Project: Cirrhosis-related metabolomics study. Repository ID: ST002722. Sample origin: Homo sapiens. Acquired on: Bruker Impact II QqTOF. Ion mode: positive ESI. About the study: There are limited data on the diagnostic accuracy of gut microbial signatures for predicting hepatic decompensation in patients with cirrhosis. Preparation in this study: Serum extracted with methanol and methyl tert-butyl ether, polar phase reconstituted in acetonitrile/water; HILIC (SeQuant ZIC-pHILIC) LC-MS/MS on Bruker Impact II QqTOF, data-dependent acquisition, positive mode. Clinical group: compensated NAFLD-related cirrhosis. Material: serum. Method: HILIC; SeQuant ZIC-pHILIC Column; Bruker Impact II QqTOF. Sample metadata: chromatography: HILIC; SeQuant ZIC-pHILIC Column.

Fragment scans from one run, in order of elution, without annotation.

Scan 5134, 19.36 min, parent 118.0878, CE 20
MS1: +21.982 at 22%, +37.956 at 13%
|| MZ || Intensity ||
|| 118.086 || 1000 ||

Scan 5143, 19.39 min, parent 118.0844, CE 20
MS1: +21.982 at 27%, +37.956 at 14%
|| MZ || Intensity ||
|| 118.086 || 1000 ||

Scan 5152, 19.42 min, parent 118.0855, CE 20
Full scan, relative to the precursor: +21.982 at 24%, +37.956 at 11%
|| MZ || Intensity ||
|| 118.086 || 1000 ||

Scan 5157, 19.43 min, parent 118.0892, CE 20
|| MZ || Intensity ||
|| 118.085 || 1000 ||

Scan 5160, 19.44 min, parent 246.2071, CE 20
|| MZ || Intensity ||
|| 246.206 || 1000 ||

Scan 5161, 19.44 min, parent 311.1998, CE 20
|| MZ || Intensity ||
|| 311.199 || 1000 ||

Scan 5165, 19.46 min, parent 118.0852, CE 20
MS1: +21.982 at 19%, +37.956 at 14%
|| MZ || Intensity ||
|| 118.087 || 1000 ||

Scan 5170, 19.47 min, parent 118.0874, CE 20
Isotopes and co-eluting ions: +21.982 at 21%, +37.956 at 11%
|| MZ || Intensity ||
|| 118.087 || 1000 ||

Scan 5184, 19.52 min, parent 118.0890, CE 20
|| MZ || Intensity ||
|| 118.086 || 1000 ||

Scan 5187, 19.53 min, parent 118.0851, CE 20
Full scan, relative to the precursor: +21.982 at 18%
|| MZ || Intensity ||
|| 118.086 || 1000 ||

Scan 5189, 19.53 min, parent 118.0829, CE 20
|| MZ || Intensity ||
|| 118.086 || 1000 ||

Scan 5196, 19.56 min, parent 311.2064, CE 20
|| MZ || Intensity ||
|| 311.201 || 1000 ||

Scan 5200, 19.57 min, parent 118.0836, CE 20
|| MZ || Intensity ||
|| 118.087 || 1000 ||

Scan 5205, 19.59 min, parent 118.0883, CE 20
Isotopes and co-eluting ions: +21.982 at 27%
|| MZ || Intensity ||
|| 118.086 || 1000 ||

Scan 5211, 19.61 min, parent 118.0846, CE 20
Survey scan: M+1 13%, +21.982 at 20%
|| MZ || Intensity ||
|| 118.086 || 1000 ||

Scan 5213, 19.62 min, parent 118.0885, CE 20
|| MZ || Intensity ||
|| 118.087 || 1000 ||

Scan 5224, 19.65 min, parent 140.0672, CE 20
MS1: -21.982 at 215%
|| MZ || Intensity ||
|| 83.021 || 1000 ||

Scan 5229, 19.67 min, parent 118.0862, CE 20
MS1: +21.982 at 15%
|| MZ || Intensity ||
|| 118.086 || 1000 ||

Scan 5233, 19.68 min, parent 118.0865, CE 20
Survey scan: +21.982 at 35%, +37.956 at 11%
|| MZ || Intensity ||
|| 118.087 || 1000 ||

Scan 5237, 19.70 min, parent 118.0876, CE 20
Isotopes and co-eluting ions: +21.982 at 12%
|| MZ || Intensity ||
|| 118.086 || 1000 ||

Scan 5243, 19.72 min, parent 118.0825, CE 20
|| MZ || Intensity ||
|| 118.086 || 1000 ||

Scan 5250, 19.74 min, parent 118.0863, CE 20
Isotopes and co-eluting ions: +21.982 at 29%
|| MZ || Intensity ||
|| 118.088 || 1000 ||

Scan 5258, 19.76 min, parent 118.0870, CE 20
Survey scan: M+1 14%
|| MZ || Intensity ||
|| 118.087 || 1000 ||

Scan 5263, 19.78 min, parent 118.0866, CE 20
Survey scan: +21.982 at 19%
|| MZ || Intensity ||
|| 118.086 || 1000 ||

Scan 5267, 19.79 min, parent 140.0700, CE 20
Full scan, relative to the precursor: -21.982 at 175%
|| MZ || Intensity ||
|| 83.023 || 1000 ||

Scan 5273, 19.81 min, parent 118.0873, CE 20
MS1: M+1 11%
|| MZ || Intensity ||
|| 118.087 || 1000 ||

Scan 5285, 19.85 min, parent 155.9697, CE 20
|| MZ || Intensity ||
|| 98.976 || 1000 ||

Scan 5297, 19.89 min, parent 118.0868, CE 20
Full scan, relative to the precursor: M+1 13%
|| MZ || Intensity ||
|| 118.086 || 1000 ||

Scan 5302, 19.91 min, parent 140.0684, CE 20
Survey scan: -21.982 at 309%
|| MZ || Intensity ||
|| 83.022 || 1000 ||

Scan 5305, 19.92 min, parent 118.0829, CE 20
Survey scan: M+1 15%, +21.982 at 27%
|| MZ || Intensity ||
|| 118.086 || 1000 ||

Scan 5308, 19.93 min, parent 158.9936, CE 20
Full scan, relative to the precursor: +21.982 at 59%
|| MZ || Intensity ||
|| 98.975 || 1000 ||

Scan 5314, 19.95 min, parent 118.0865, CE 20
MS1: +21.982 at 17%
|| MZ || Intensity ||
|| 118.086 || 1000 ||

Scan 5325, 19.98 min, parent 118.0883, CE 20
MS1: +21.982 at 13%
|| MZ || Intensity ||
|| 118.086 || 1000 ||

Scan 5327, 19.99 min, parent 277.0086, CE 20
|| MZ || Intensity ||
|| 98.976 || 1000 ||
|| 116.986 || 376 ||

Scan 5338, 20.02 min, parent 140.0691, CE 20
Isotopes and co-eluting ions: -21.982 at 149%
|| MZ || Intensity ||
|| 83.022 || 1000 ||

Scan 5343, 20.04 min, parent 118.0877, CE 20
|| MZ || Intensity ||
|| 118.087 || 1000 ||

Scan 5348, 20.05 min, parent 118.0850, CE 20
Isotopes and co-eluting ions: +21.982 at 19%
|| MZ || Intensity ||
|| 118.087 || 1000 ||

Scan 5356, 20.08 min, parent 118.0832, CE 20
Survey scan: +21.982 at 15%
|| MZ || Intensity ||
|| 118.086 || 1000 ||

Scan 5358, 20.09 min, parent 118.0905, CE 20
|| MZ || Intensity ||
|| 118.087 || 1000 ||

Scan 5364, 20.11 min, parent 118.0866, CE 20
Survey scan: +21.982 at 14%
|| MZ || Intensity ||
|| 118.086 || 1000 ||

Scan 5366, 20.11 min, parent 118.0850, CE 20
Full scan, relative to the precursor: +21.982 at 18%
|| MZ || Intensity ||
|| 118.087 || 1000 ||

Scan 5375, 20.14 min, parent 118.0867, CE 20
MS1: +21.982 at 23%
|| MZ || Intensity ||
|| 118.086 || 1000 ||

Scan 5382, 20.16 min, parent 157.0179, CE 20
|| MZ || Intensity ||
|| 98.975 || 1000 ||

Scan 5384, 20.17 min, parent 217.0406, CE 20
|| MZ || Intensity ||
|| 98.976 || 1000 ||
|| 116.985 || 308 ||

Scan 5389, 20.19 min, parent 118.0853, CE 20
|| MZ || Intensity ||
|| 118.086 || 1000 ||

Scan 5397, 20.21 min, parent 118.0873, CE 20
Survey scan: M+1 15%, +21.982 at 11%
|| MZ || Intensity ||
|| 118.087 || 1000 ||

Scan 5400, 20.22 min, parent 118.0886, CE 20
|| MZ || Intensity ||
|| 118.086 || 1000 ||

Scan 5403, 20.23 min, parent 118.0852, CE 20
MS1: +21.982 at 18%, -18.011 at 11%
|| MZ || Intensity ||
|| 118.087 || 1000 ||

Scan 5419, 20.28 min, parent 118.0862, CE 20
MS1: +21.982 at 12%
|| MZ || Intensity ||
|| 118.086 || 1000 ||

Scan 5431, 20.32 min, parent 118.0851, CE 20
|| MZ || Intensity ||
|| 118.087 || 1000 ||

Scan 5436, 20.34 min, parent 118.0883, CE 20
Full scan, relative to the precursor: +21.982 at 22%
|| MZ || Intensity ||
|| 118.086 || 1000 ||

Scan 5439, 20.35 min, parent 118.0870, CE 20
|| MZ || Intensity ||
|| 118.086 || 1000 ||

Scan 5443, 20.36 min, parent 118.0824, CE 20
|| MZ || Intensity ||
|| 118.086 || 1000 ||

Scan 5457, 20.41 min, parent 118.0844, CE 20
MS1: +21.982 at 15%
|| MZ || Intensity ||
|| 118.087 || 1000 ||

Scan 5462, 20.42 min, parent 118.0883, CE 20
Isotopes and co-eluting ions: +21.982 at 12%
|| MZ || Intensity ||
|| 118.086 || 1000 ||

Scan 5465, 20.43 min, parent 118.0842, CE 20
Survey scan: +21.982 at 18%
|| MZ || Intensity ||
|| 118.086 || 1000 ||

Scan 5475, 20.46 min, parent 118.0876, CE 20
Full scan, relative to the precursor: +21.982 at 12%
|| MZ || Intensity ||
|| 118.086 || 1000 ||

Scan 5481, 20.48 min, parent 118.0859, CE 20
|| MZ || Intensity ||
|| 118.086 || 1000 ||

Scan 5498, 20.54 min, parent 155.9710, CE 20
|| MZ || Intensity ||
|| 98.976 || 1000 ||

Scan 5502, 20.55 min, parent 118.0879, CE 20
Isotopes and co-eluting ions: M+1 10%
|| MZ || Intensity ||
|| 118.087 || 1000 ||

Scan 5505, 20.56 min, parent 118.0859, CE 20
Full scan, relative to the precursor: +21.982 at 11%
|| MZ || Intensity ||
|| 118.087 || 1000 ||

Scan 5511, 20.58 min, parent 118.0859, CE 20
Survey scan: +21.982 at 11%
|| MZ || Intensity ||
|| 118.086 || 1000 ||

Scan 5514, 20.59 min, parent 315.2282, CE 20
|| MZ || Intensity ||
|| 315.231 || 1000 ||

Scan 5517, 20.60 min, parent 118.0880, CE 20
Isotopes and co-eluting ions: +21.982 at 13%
|| MZ || Intensity ||
|| 118.086 || 1000 ||

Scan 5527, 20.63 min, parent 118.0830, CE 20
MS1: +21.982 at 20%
|| MZ || Intensity ||
|| 118.087 || 1000 ||

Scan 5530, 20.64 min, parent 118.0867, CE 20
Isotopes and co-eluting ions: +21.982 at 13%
|| MZ || Intensity ||
|| 118.086 || 1000 ||

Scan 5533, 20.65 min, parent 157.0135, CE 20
|| MZ || Intensity ||
|| 98.976 || 1000 ||
|| 116.985 || 531 ||

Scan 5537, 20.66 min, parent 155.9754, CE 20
|| MZ || Intensity ||
|| 98.977 || 1000 ||

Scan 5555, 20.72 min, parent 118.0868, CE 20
|| MZ || Intensity ||
|| 118.086 || 1000 ||

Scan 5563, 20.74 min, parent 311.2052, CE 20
|| MZ || Intensity ||
|| 311.201 || 1000 ||

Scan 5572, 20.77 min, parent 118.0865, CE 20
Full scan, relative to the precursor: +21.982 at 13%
|| MZ || Intensity ||
|| 118.086 || 1000 ||

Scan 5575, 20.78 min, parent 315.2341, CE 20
|| MZ || Intensity ||
|| 315.229 || 1000 ||

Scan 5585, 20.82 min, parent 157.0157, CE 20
|| MZ || Intensity ||
|| 98.975 || 1000 ||

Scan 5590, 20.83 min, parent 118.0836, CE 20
|| MZ || Intensity ||
|| 118.086 || 1000 ||
